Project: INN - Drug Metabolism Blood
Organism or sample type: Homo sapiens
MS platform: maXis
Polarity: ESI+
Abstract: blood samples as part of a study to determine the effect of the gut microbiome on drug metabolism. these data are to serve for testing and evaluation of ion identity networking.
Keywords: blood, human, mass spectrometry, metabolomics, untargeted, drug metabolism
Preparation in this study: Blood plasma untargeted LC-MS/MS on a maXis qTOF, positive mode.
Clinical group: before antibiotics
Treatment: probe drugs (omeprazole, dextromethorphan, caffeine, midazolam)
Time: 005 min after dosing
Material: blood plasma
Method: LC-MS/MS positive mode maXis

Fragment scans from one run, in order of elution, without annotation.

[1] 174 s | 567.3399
351.9108 / 100
318.9451 / 91
437.8339 / 91
452.3730 / 83
504.9980 / 74
408.9633 / 66
565.1743 / 66
197.1028 / 63
435.4777 / 63
233.9214 / 60

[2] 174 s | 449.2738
449.2772 / 100
340.8871 / 13
366.8584 / 11
376.8049 / 11
343.7534 / 11
194.9330 / 11
292.8687 / 11
403.9504 / 10
216.8810 / 10
342.8496 / 10

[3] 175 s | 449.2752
449.2726 / 100
141.0652 / 14
369.4538 / 13
390.1602 / 13
214.0397 / 12
340.7349 / 12
276.1630 / 11
304.9702 / 11
418.3916 / 10
318.0717 / 10

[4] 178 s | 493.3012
493.2964 / 100
491.2823 / 14
424.8595 / 12
309.0309 / 9
267.1801 / 8
352.0858 / 8
317.1064 / 8
427.8930 / 7
432.8847 / 7
233.0303 / 6

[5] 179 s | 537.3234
537.3217 / 100
506.1681 / 10
301.1046 / 8
344.0957 / 8
471.4888 / 8
350.8347 / 8
345.2431 / 8
409.9309 / 7
470.7334 / 7
506.9341 / 7

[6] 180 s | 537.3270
537.3258 / 100
392.3730 / 10
504.9187 / 10
363.2601 / 8
469.4746 / 7
262.9341 / 7
342.1305 / 7
327.1837 / 7
478.2339 / 7
519.7302 / 7

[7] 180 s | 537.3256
537.3271 / 100
363.2563 / 13
397.4745 / 12
329.2078 / 12
535.3051 / 11
125.0841 / 10
347.8340 / 9
423.4518 / 9
345.2449 / 8
509.2341 / 8

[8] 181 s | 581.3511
581.3533 / 100
414.8314 / 7
528.2857 / 7
259.8618 / 6
495.7698 / 6
287.0322 / 6
446.9754 / 6
407.7686 / 6
509.2467 / 5
266.0176 / 5

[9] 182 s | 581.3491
581.3531 / 100
344.7238 / 12
579.3289 / 12
390.8830 / 11
476.7719 / 10
102.0568 / 8
519.8902 / 8
257.9862 / 8
514.4252 / 8
324.1306 / 7

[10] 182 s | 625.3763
622.0286 / 100
623.0310 / 22
625.3759 / 12
540.0126 / 4
393.9714 / 3
475.9912 / 3
558.0203 / 3
541.0018 / 2

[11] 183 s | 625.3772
622.0303 / 100
623.0336 / 22
625.3784 / 11
540.0115 / 7
477.9947 / 4
455.9918 / 3
393.9795 / 2
558.0051 / 2

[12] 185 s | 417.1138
246.0477 / 100
417.1132 / 93
228.0360 / 67
264.0537 / 25
229.0379 / 9
181.0943 / 6
303.1673 / 6
247.8734 / 5
266.0602 / 5
245.0455 / 5

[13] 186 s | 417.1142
246.0458 / 100
417.1125 / 90
228.0356 / 75
264.0568 / 51
229.0363 / 17
378.3979 / 11
189.0736 / 10
265.0554 / 9
200.0372 / 8
220.0576 / 8

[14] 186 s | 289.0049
130.0681 / 100
144.0799 / 46
231.0011 / 28
143.0778 / 24
289.0064 / 20
217.0206 / 16
170.9797 / 15
84.9964 / 13
245.0201 / 13
79.0562 / 12

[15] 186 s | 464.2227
464.2186 / 100
297.1279 / 28
288.1645 / 18
298.1286 / 14
211.1237 / 9
404.2018 / 8
271.2192 / 6
153.0876 / 4
152.0231 / 4
332.1747 / 4

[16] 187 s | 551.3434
551.3416 / 100
504.1602 / 15
363.2198 / 6
373.2356 / 5
431.8417 / 5
367.9485 / 5
507.8337 / 5
401.8951 / 5
447.5144 / 4
190.0785 / 4

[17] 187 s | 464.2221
464.2191 / 100
288.1628 / 30
394.1886 / 15
211.9918 / 15
137.0005 / 14
317.1582 / 12
423.9772 / 11
440.9885 / 11
256.0604 / 11
311.1372 / 11

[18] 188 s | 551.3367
551.3419 / 100
341.2974 / 11
430.8390 / 9
462.1269 / 8
508.0993 / 8
305.9287 / 8
397.2788 / 8
285.9031 / 7
229.2164 / 7
335.9136 / 7

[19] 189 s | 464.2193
464.2225 / 100
297.1270 / 30
405.4418 / 9
390.1813 / 8
323.1559 / 8
160.0839 / 7
412.2769 / 7
130.0507 / 7
161.1085 / 7
271.1253 / 7

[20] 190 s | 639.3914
639.3909 / 100
575.9896 / 7
465.6684 / 7
355.8754 / 7
130.0475 / 6
374.6855 / 6
566.7820 / 6
172.0909 / 6
356.1474 / 5
309.1463 / 5

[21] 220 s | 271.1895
271.1928 / 100
262.8835 / 12
105.0696 / 10
147.0486 / 9
256.2690 / 8
254.2070 / 8
231.8776 / 8
202.8742 / 6
187.1505 / 6

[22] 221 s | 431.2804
431.2794 / 100
235.2061 / 8
429.2256 / 8
247.0684 / 8
285.1987 / 8
312.7704 / 7
280.9806 / 7
428.4791 / 6
183.0639 / 6
193.1924 / 6

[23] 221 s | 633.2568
633.2545 / 100
299.1381 / 52
317.1163 / 22
631.3665 / 12
383.1686 / 12
603.2923 / 12
299.1067 / 12
429.1851 / 11
427.1430 / 10
121.0833 / 10

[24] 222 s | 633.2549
633.2522 / 100
299.1402 / 32
630.3695 / 16
197.1129 / 14
255.1501 / 14
429.1711 / 14
287.1382 / 11
422.7361 / 11
103.0713 / 10
427.1461 / 10

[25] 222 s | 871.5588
871.5562 / 100
129.1026 / 51
86.0974 / 38
159.0941 / 26
854.0225 / 20
772.8275 / 19
833.3279 / 19
855.6118 / 19
869.9174 / 18
731.6818 / 18

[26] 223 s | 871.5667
871.5634 / 100
120.0813 / 40
136.0766 / 37
868.8414 / 22
248.1257 / 19
861.3990 / 18
866.9286 / 18
852.4485 / 17
416.2118 / 16
417.2137 / 16

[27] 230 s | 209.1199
209.1209 / 100
153.0578 / 15
176.0897 / 7
139.8680 / 4

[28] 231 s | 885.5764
885.5662 / 100
86.0968 / 25
120.0801 / 22
873.2599 / 18
881.6862 / 15
838.5669 / 14
883.4616 / 14
821.7619 / 14
828.2861 / 14
855.8745 / 14

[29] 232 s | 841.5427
841.5495 / 100
816.8666 / 24
835.4775 / 20
838.1488 / 20
704.9574 / 18
778.4082 / 18
818.2679 / 17
831.7681 / 17
136.0779 / 17
777.3972 / 16

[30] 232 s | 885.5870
859.7102 / 100
883.6841 / 98
86.0977 / 93
834.3296 / 92
870.8712 / 92
136.0754 / 87
129.1049 / 85
883.4174 / 82
883.3263 / 77
874.4624 / 75

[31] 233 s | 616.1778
616.1759 / 100
557.1604 / 14
498.1510 / 5
558.1635 / 4
614.1794 / 4
555.1749 / 2
559.1688 / 1
499.1552 / 1
539.9858 / 1
470.8964 / 1

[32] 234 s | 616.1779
616.1776 / 100
557.1650 / 16
498.1497 / 9
558.1650 / 8
614.1827 / 8
559.1727 / 2
499.1522 / 2
496.1514 / 1
500.1436 / 1
555.1772 / 1

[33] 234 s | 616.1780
616.1772 / 100
557.1642 / 16
614.1823 / 7
558.1656 / 6
498.1500 / 5
499.1500 / 2
555.1726 / 2
559.1701 / 1
497.1442 / 1
483.1333 / 1

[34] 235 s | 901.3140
616.1777 / 100
617.1792 / 40
557.1641 / 11
614.1791 / 7
618.1796 / 7
615.1778 / 5
558.1728 / 3
901.3047 / 3

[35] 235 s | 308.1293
308.1302 / 100
197.0215 / 11
290.8987 / 11
237.1420 / 10
134.9960 / 9
161.0979 / 9
261.9383 / 8
285.8635 / 8
235.8956 / 8
276.8751 / 7

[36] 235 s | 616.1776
616.1777 / 100
557.1633 / 18
498.1501 / 7
614.1821 / 7
558.1672 / 6
499.1527 / 3
559.1707 / 1
555.1670 / 1
496.1550 / 1
500.1568 / 1

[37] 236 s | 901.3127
616.1768 / 100
617.1807 / 44
557.1615 / 12
618.1868 / 10
614.1793 / 10
901.3213 / 5
558.1673 / 4
615.1846 / 4
619.1935 / 2

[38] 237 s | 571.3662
286.1457 / 100
145.1126 / 91
430.6580 / 82
147.1016 / 77
227.1237 / 73
516.3400 / 70
235.1646 / 68
286.1087 / 66
288.1455 / 64
435.2544 / 64

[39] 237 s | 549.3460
549.3395 / 100
103.0754 / 43
89.0611 / 19
308.1439 / 14
529.2053 / 14
190.0903 / 12
512.1765 / 12
248.9673 / 11
145.0915 / 10
512.9075 / 10

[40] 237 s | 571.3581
571.3542 / 100
147.1012 / 18
568.3311 / 17
218.1476 / 12
129.0935 / 10
459.0603 / 10
89.0595 / 10
569.2020 / 10
184.0739 / 10
266.8238 / 10

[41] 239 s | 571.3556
571.3578 / 100
133.0849 / 14
103.0719 / 13
569.3368 / 13
560.8386 / 12
333.9306 / 12
555.4180 / 11
87.0491 / 9
255.9507 / 9
413.0544 / 9

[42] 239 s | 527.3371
527.3298 / 100
103.0752 / 31
506.2430 / 13
520.0243 / 13
478.4791 / 12
308.1302 / 12
524.3060 / 12
291.1763 / 11
180.9993 / 11
436.2637 / 11

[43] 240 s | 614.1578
557.1641 / 100
498.1509 / 32
558.1725 / 29
499.1542 / 18
572.1526 / 11
555.1658 / 9
573.1580 / 6
559.1758 / 5
484.1291 / 5
611.2562 / 4

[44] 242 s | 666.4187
666.4156 / 100
253.1615 / 10
663.4523 / 10
87.0440 / 8
523.5934 / 7
663.4232 / 7
629.8068 / 7
581.9504 / 7
352.0161 / 7
644.9734 / 7

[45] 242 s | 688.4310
688.4260 / 100
497.4903 / 14
649.0526 / 12
437.1963 / 11
654.3078 / 11
147.0998 / 10
153.1040 / 10
685.9556 / 9
389.1855 / 9
219.1607 / 9

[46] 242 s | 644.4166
161.1172 / 100
255.1229 / 83
87.0798 / 78
579.6053 / 78
304.1828 / 73
485.2255 / 70
592.4183 / 68
151.9429 / 60
191.1320 / 59
195.1224 / 59

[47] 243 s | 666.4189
666.4210 / 100
249.1734 / 11
663.4230 / 11
80.9500 / 10
362.7198 / 10
87.0828 / 9
216.1118 / 8
608.3652 / 8
635.9073 / 8
347.2075 / 8

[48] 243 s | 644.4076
644.4019 / 100
147.1069 / 21
187.1187 / 20
267.1761 / 20
318.1898 / 17
642.4477 / 16
191.1404 / 14
129.0902 / 13
641.9467 / 13
241.0986 / 12

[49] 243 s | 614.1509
557.1670 / 100
572.1491 / 72
498.1529 / 60
558.1770 / 32
499.1676 / 20
89.0610 / 19
573.1685 / 17
101.0594 / 16
205.1364 / 15
249.1679 / 14

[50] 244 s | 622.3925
622.3917 / 100
540.0026 / 35
393.9729 / 18
133.0833 / 14
413.9729 / 12
147.1032 / 12
269.9419 / 11
455.9849 / 10
165.1030 / 9
351.9664 / 9

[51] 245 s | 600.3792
600.3750 / 100
235.1587 / 21
409.2964 / 14
412.0905 / 14
89.0593 / 13
476.2384 / 12
285.1196 / 12
187.1151 / 12
205.1103 / 11
176.1481 / 11

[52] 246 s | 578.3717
575.3646 / 100
133.0915 / 94
466.3789 / 94
189.1629 / 91
187.1189 / 87
309.0020 / 87
85.0662 / 83
262.1784 / 83
527.4683 / 83
162.1066 / 80

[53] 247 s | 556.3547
556.3510 / 100
89.0611 / 15
510.2843 / 13
137.0739 / 12
175.1389 / 11
524.0206 / 11
235.1285 / 8
273.2165 / 8
183.1506 / 8
514.3477 / 8

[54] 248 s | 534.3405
534.3365 / 100
87.0618 / 13
133.0943 / 13
177.1095 / 12
528.6396 / 12
531.8377 / 12
191.1271 / 11
87.0815 / 11
203.0170 / 11
126.0281 / 10

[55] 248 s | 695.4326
695.4330 / 100
199.0958 / 20
323.1466 / 12
207.1267 / 10
336.8341 / 10
605.1580 / 9
500.7890 / 8
267.1691 / 8
676.3571 / 8
183.1333 / 7

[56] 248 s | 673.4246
673.4272 / 100
87.0803 / 18
342.8554 / 18
147.1064 / 18
172.1138 / 18
616.1632 / 18
194.1193 / 16
621.0801 / 15
165.1009 / 12
524.0859 / 12

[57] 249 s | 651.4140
651.4135 / 100
184.0766 / 10
476.4429 / 10
205.1492 / 10
147.1123 / 9
161.1150 / 9
253.1478 / 8
87.0435 / 8
154.1125 / 8
585.7554 / 8

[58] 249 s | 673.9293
673.9276 / 100
671.9496 / 16
103.0815 / 13
163.1063 / 13
404.1999 / 11
216.1365 / 11
184.0757 / 11
360.8507 / 10
519.7400 / 10
213.1185 / 9

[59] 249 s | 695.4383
695.4406 / 100
693.4411 / 24
133.0868 / 19
201.1337 / 19
249.1853 / 17
355.1617 / 16
692.9719 / 15
209.1246 / 14
687.9059 / 12
235.9722 / 11

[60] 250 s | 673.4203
673.4228 / 100
640.6091 / 10
217.1272 / 10
372.2704 / 10
133.0897 / 9
229.1558 / 9
293.2043 / 9
129.0575 / 9
542.6340 / 9
115.9650 / 9
